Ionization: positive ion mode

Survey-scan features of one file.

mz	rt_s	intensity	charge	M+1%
195.998	793	9.1e0	-	-
101.963	793	7.1e0	-	-
178.982	793	7.1e0	-	-
100.958	794	1.0e1	-	-
163.987	794	1.5e1	-	-
482.404	794	1.3e1	-	-
112.964	795	8.4e0	-	-
158.000	795	7.1e0	-	-
140.953	795	1.0e1	-	-
115.965	796	4.0e1	-	-
145.957	796	2.2e1	-	-
340.357	796	1.2e1	-	-
110.525	796	7.1e0	-	-
143.958	796	5.1e1	-	-
182.963	796	3.2e1	-	-
526.427	796	1.4e1	-	-
128.951	796	1.2e1	-	-
363.310	796	7.1e0	-	-
102.506	797	8.7e0	-	-
124.964	797	8.1e0	-	-
337.270	797	4.6e1	-	-
241.886	797	2.8e1	-	-
435.264	797	1.4e1	-	-
336.316	798	7.5e0	-	-
113.962	800	2.9e1	-	-
125.968	800	1.3e1	-	-
158.003	800	8.1e0	-	-
184.981	800	5.4e1	-	-
141.959	800	4.5e1	-	-
243.881	801	4.2e1	-	-
101.506	801	1.2e1	-	-
101.011	802	1.6e1	-	-
156.987	802	1.2e1	-	-
102.091	802	9.1e0	-	-
117.963	803	1.5e1	-	-
165.986	804	2.4e1	-	-
101.072	804	1.6e1	-	-
100.959	804	9.1e0	-	-
112.517	804	3.4e1	-	-
109.519	804	7.1e0	-	-
291.884	805	8.6e0	-	-
256.926	805	1.3e1	-	-
526.413	805	1.3e1	-	-
100.012	806	1.9e1	-	-
243.883	809	3.7e1	-	-
113.965	809	3.0e1	-	-
142.990	809	2.0e1	-	-
313.896	809	1.2e1	-	-
137.966	809	1.1e1	-	-
140.994	810	3.8e1	-	-
145.952	810	2.5e1	-	-
258.911	810	7.1e0	-	-
113.013	811	3.5e1	-	-
137.966	811	1.1e1	-	-
186.976	812	3.9e1	-	-
158.963	812	3.0e1	-	-
140.952	812	1.1e1	-	-
102.094	812	7.1e0	-	-
144.982	812	9.1e0	-	-
443.336	813	1.8e1	-	-
140.996	813	4.1e1	-	-
241.883	813	2.6e1	-	-
130.968	813	7.4e0	-	-
114.012	814	9.1e0	-	-
184.984	814	6.2e1	-	-
101.506	814	1.2e1	-	-
313.910	814	9.1e0	-	-
160.980	815	9.1e0	-	-
125.968	815	7.7e0	-	-
158.964	815	3.0e1	-	-
101.073	816	1.8e1	-	-
182.968	817	3.6e1	-	-
113.016	817	3.4e1	-	-
541.178	817	2.2e1	-	-
452.393	817	1.0e1	-	-
509.287	817	2.4e1	-	-
154.966	818	1.7e1	-	-
182.192	818	1.0e1	-	-
484.277	819	1.2e1	-	-
165.985	819	1.9e1	-	-
101.964	819	1.0e1	-	-
149.024	819	1.0e1	-	-
300.979	820	1.8e1	-	-
536.179	820	1.7e1	-	-
114.018	820	1.3e1	-	-
505.247	820	5.3e1	-	-
466.258	820	3.0e1	-	-
491.281	820	1.9e1	-	-
537.189	820	1.9e1	-	-
965.539	820	1.5e1	-	-
580.191	820	7.1e0	-	-
113.966	821	2.1e1	-	-
117.958	821	1.3e1	-	-
147.957	821	7.1e0	-	-
271.095	821	1.9e1	-	-
144.985	821	1.8e1	-	-
270.093	822	4.3e1	-	-
290.610	822	2.4e1	-	-
540.191	822	2.3e1	-	-
182.965	822	3.5e1	-	-
101.072	822	2.0e1	-	-
245.881	822	1.9e1	-	-
639.123	822	1.7e1	-	-
839.557	823	1.7e1	-	-
506.248	823	1.6e1	-	-
863.643	823	8.1e0	-	-
115.965	824	3.2e1	-	-
878.647	824	1.4e1	-	-
100.009	824	1.8e1	-	-
862.619	824	8.1e0	-	-
834.621	825	1.4e1	-	-
548.507	825	7.1e0	-	-
195.988	825	7.1e0	-	-
141.985	826	5.2e1	-	-
336.317	826	1.3e1	-	-
147.957	826	7.1e0	-	-
113.520	826	7.1e0	-	-
145.957	826	2.8e1	-	-
154.970	827	2.2e1	-	-
578.553	827	1.2e1	1	42
137.966	827	1.2e1	-	-
158.965	827	2.3e1	-	-
245.883	827	2.3e1	-	-
571.457	828	1.2e1	-	-
537.179	828	1.1e1	-	-
100.961	828	9.1e0	-	-
790.589	828	1.8e1	-	-
138.971	829	1.4e1	-	-
114.013	829	1.0e1	-	-
124.958	829	8.1e0	-	-
101.009	829	1.6e1	-	-
399.312	829	1.4e1	-	-
142.990	830	1.7e1	-	-
746.550	830	1.3e1	-	-
429.316	830	9.5e0	-	-
380.335	830	1.0e1	-	-
223.993	831	2.5e1	-	-
284.916	831	1.8e1	-	-
572.451	831	9.1e0	-	-
385.290	831	1.1e1	-	-
571.470	831	1.0e1	-	-
125.963	831	1.0e1	-	-
145.956	832	2.4e1	-	-
394.353	832	1.2e1	-	-
438.382	832	1.2e1	-	-
526.429	832	1.0e1	-	-
658.529	832	1.0e1	-	-
391.803	832	7.4e0	-	-
790.577	833	1.1e1	-	-
293.886	833	8.1e0	-	-
140.994	834	4.3e1	-	-
113.962	834	1.9e1	-	-
138.977	834	1.6e1	-	-
165.983	835	1.5e1	-	-
109.517	835	7.1e0	-	-
144.978	835	1.5e1	-	-
417.231	835	1.2e1	-	-
156.989	835	1.2e1	-	-
114.016	835	1.0e1	-	-
115.965	836	3.1e1	-	-
751.488	836	1.1e1	-	-
614.441	836	9.1e0	-	-
658.493	837	9.7e0	-	-
141.958	837	3.1e1	-	-
117.957	837	1.5e1	-	-
113.014	839	3.9e1	-	-
223.988	839	2.6e1	-	-
165.989	839	1.8e1	-	-
114.013	839	1.1e1	-	-
158.960	839	1.9e1	-	-
101.509	839	1.8e1	-	-
620.623	839	7.1e0	-	-
161.966	840	8.4e0	-	-
158.967	840	1.7e1	-	-
138.975	841	1.2e1	-	-
145.955	841	3.1e1	-	-
639.159	841	8.1e0	-	-
243.882	842	5.1e1	-	-
165.991	842	1.8e1	-	-
100.953	842	7.1e0	-	-
186.978	843	3.4e1	-	-
512.408	843	7.1e0	-	-
256.913	843	1.4e1	-	-
795.543	843	1.1e1	-	-
146.967	844	7.8e0	-	-
241.888	844	1.9e1	-	-
100.010	845	2.3e1	-	-
580.572	845	1.0e1	-	-
774.585	846	1.0e1	-	-
378.351	846	9.0e0	-	-
156.987	846	1.4e1	-	-
492.458	846	1.0e1	-	-
526.435	847	1.5e1	-	-
632.610	847	9.1e0	-	-
443.326	847	1.8e1	-	-
352.327	847	1.6e1	-	-
590.546	848	1.0e1	-	-
100.958	848	1.5e1	-	-
243.886	849	5.8e1	-	-
272.880	849	7.1e0	-	-
115.963	849	3.6e1	-	-
113.017	849	3.2e1	-	-
702.527	850	1.4e1	-	-
608.618	850	1.1e1	-	-
480.447	850	1.1e1	-	-
610.604	850	9.2e0	-	-
182.188	850	8.1e0	-	-
422.374	851	1.5e1	-	-
607.579	851	7.1e0	-	-
571.453	851	1.0e1	-	-
102.090	851	8.1e0	-	-
638.634	851	8.1e0	-	-
243.883	852	5.9e1	-	-
378.347	852	1.2e1	-	-
663.441	852	9.1e0	-	-
614.464	853	1.0e1	-	-
574.524	853	9.1e0	-	-
182.965	853	4.3e1	-	-
117.958	853	1.4e1	-	-
394.334	854	8.3e0	-	-
284.911	855	3.1e1	-	-
244.883	855	1.4e1	-	-
401.276	855	9.2e0	-	-
110.020	855	1.6e1	-	-
141.955	856	1.5e1	-	-
649.633	856	8.1e0	-	-
101.070	856	2.3e1	-	-
117.965	857	1.1e1	-	-
183.967	857	1.3e1	-	-
494.467	858	9.1e0	-	-
512.419	858	8.1e0	-	-
141.981	858	5.3e1	-	-
182.964	858	4.1e1	-	-
356.300	858	7.9e0	-	-
112.517	859	4.1e1	-	-
115.963	859	3.1e1	-	-
138.977	859	1.5e1	-	-
380.334	859	1.2e1	-	-
562.521	859	1.0e1	-	-
522.505	859	9.1e0	-	-
635.646	859	7.1e0	-	-
140.994	860	4.7e1	-	-
142.991	860	2.3e1	-	-
378.340	860	9.1e0	-	-
167.987	860	8.1e0	-	-
101.070	861	2.2e1	-	-
580.586	862	1.8e1	-	-
634.626	862	1.2e1	-	-
100.010	863	2.4e1	-	-
508.478	863	9.1e0	-	-
707.502	863	8.1e0	-	-
563.536	863	8.1e0	-	-
564.548	863	1.5e1	-	-
125.966	863	8.1e0	-	-
632.612	864	1.1e1	-	-
450.323	864	1.0e1	-	-
140.997	864	4.1e1	-	-
588.534	864	1.2e1	-	-
103.958	864	7.1e0	-	-
142.991	865	2.4e1	-	-
256.916	865	1.6e1	-	-
186.980	866	3.7e1	-	-
408.372	866	1.4e1	-	-
624.630	866	1.1e1	-	-
422.372	866	2.2e1	-	-
293.884	866	9.1e0	-	-
436.374	866	7.1e0	-	-
284.911	867	2.6e1	1	27
399.310	867	1.4e1	-	-
531.456	867	1.1e1	-	-
101.073	867	2.6e1	-	-
566.548	867	1.7e1	-	-
526.515	867	1.2e1	-	-
520.480	867	1.1e1	-	-
138.976	868	1.6e1	-	-
552.542	868	1.4e1	-	-
125.970	868	7.7e0	-	-
142.987	868	2.1e1	-	-
594.585	868	1.3e1	-	-
478.441	868	1.2e1	-	-
102.128	868	9.4e0	-	-
149.021	868	8.1e0	-	-
506.462	869	1.4e1	-	-
158.966	869	1.3e1	-	-
519.480	869	1.0e1	-	-
115.965	869	2.7e1	-	-
660.621	869	9.1e0	-	-
367.180	870	2.4e1	-	-
592.574	870	1.4e1	-	-
156.985	870	1.2e1	-	-
498.499	870	1.0e1	-	-
186.975	871	3.6e1	-	-
145.953	871	3.2e1	-	-
165.987	871	2.5e1	-	-
243.884	871	6.4e1	-	-
245.881	872	2.9e1	-	-
620.594	872	1.3e1	-	-
554.555	872	1.1e1	-	-
638.632	872	1.0e1	-	-
497.481	872	7.1e0	-	-
101.072	872	2.4e1	-	-
582.581	872	1.8e1	-	-
100.008	872	1.7e1	-	-
101.507	872	1.3e1	-	-
436.381	872	1.0e1	-	-
684.626	872	8.1e0	-	-
576.562	873	1.5e1	-	-
101.007	873	1.5e1	-	-
490.425	873	8.1e0	-	-
144.980	874	1.7e1	-	-
506.471	874	2.1e1	-	-
560.516	874	1.2e1	-	-
675.673	874	9.1e0	-	-
636.631	874	9.1e0	-	-
676.658	874	9.1e0	-	-
535.489	874	7.6e0	-	-
182.960	875	3.8e1	-	-
652.661	875	1.2e1	-	-
618.578	876	1.4e1	-	-
658.493	876	1.0e1	-	-
141.984	876	5.8e1	-	-
550.531	876	2.1e1	-	-
606.600	876	1.4e1	-	-
586.532	876	1.1e1	-	-
646.633	876	9.1e0	-	-
440.424	876	9.1e0	-	-
443.326	876	8.1e0	-	-
142.988	877	2.1e1	-	-
596.598	877	1.3e1	-	-
338.348	877	1.1e1	-	-
715.204	877	7.1e0	-	-
117.961	877	1.5e1	-	-
676.633	877	9.1e0	-	-
185.987	877	7.1e0	-	-
576.548	878	1.8e1	-	-
448.258	878	2.3e1	-	-
594.577	878	1.9e1	-	-
110.018	878	1.7e1	-	-
625.629	878	7.1e0	-	-
590.567	879	1.6e1	-	-
602.554	879	1.5e1	-	-
271.089	879	1.3e1	-	-
101.966	879	1.0e1	-	-
482.457	879	1.8e1	-	-
165.991	879	1.6e1	-	-
577.541	879	9.7e0	-	-
145.955	880	3.1e1	-	-
100.011	880	2.1e1	-	-
648.638	880	1.3e1	-	-
638.299	880	3.3e1	-	-
546.502	880	2.2e1	-	-
241.880	880	1.7e1	-	-
616.569	881	1.9e1	-	-
638.661	881	1.1e1	-	-
102.086	881	9.4e0	-	-
186.978	882	3.7e1	-	-
662.644	882	1.9e1	-	-
568.584	882	1.6e1	-	-
636.625	882	1.6e1	-	-
582.580	882	1.3e1	-	-
183.960	882	7.1e0	-	-
494.475	882	2.4e1	-	-
492.444	882	1.8e1	-	-
312.264	882	1.3e1	-	-
533.476	882	1.0e1	-	-
125.968	882	8.1e0	-	-
469.459	882	7.1e0	-	-
141.976	883	6.4e1	-	-
540.541	883	1.7e1	1	29
113.965	883	1.1e1	-	-
270.597	883	1.3e1	-	-
526.417	883	1.1e1	-	-
620.603	884	2.2e1	-	-
596.589	884	2.0e1	-	-
632.597	884	1.6e1	-	-
452.420	884	1.6e1	-	-
508.473	884	2.7e1	-	-
594.598	884	2.1e1	-	-
564.545	884	2.1e1	-	-
540.194	884	1.9e1	-	-
544.482	884	1.3e1	-	-
223.987	885	2.8e1	-	-
560.512	885	1.6e1	-	-
574.516	885	1.4e1	-	-
484.482	885	1.5e1	-	-
715.184	885	1.4e1	-	-
572.503	885	1.4e1	-	-
633.598	885	1.2e1	-	-
593.563	885	1.1e1	-	-
336.310	885	8.1e0	-	-
311.256	886	5.7e1	-	-
541.191	886	2.6e1	-	-
520.485	886	2.4e1	-	-
482.457	886	1.9e1	-	-
571.470	886	1.8e1	-	-
540.419	886	1.5e1	-	-
504.425	886	1.1e1	-	-
576.541	887	2.4e1	-	-
530.471	887	1.6e1	-	-
624.640	887	1.4e1	-	-
